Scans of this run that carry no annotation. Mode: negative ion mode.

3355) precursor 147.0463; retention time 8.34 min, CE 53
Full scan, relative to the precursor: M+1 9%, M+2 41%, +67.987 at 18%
91.9928 100
132.0969 78
87.4449 77
57.7347 66
62.3992 60
53.4140 57

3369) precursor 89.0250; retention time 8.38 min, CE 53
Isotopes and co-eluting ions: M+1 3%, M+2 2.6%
89.0251 100
71.0143 3
63.6286 2
54.8682 2
87.0090 2
83.4249 2
70.8487 2

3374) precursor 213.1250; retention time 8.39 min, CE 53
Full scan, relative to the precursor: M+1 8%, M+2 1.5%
91.9917 100
213.1255 39
80.1308 13
103.1561 13
65.6816 13
101.9662 13
72.2104 11

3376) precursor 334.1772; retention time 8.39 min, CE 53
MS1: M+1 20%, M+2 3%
334.1785 100
91.9923 75
251.0333 50
216.9262 48
111.0864 47
164.0727 46
139.1588 44
83.9077 44
54.9993 39

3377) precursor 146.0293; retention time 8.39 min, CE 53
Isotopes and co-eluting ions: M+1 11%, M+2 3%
91.9899 100
88.5441 49
85.2573 39
91.9948 39
58.8749 38

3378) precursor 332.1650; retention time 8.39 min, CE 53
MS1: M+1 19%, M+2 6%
91.9914 100
93.9704 32
59.9206 27
54.9155 25

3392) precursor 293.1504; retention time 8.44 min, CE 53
91.9901 100
121.4805 43
86.7224 42
84.1445 33
110.6778 33
54.3639 28

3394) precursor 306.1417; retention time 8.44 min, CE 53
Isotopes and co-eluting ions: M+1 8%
97.0055 100
114.0323 66
157.0382 45
71.0254 32
91.9898 24
154.0558 19
149.0548 18

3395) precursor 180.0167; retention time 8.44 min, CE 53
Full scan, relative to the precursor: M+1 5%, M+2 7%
91.9933 100
91.9883 68
92.9847 63
142.0836 39
55.0172 37

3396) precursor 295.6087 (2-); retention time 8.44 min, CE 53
96.9611 100
79.9578 80
494.2586 19
80.9656 10
295.6097 9
64.0325 4
120.8771 4
156.7967 4
86.7239 4
75.2824 4
79.7367 3

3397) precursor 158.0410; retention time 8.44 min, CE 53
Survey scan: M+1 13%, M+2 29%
91.9904 100
97.0054 71
131.1382 69
98.0085 67
59.8906 66
91.9977 65

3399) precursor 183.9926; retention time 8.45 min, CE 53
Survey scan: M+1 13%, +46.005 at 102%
68.9957 100
69.9992 43
113.9905 21
91.9897 16
112.9873 12
112.9575 11

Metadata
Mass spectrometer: Thermo Q Exactive Orbitrap
This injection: run type: pooled QC; treatment group: Quality Control; sample source: Quality Control; material: Duodenum; chromatography: HILIC; Merck SeQuant ZIC-HILIC (150 x 2.1 mm, 5 µm)
Project: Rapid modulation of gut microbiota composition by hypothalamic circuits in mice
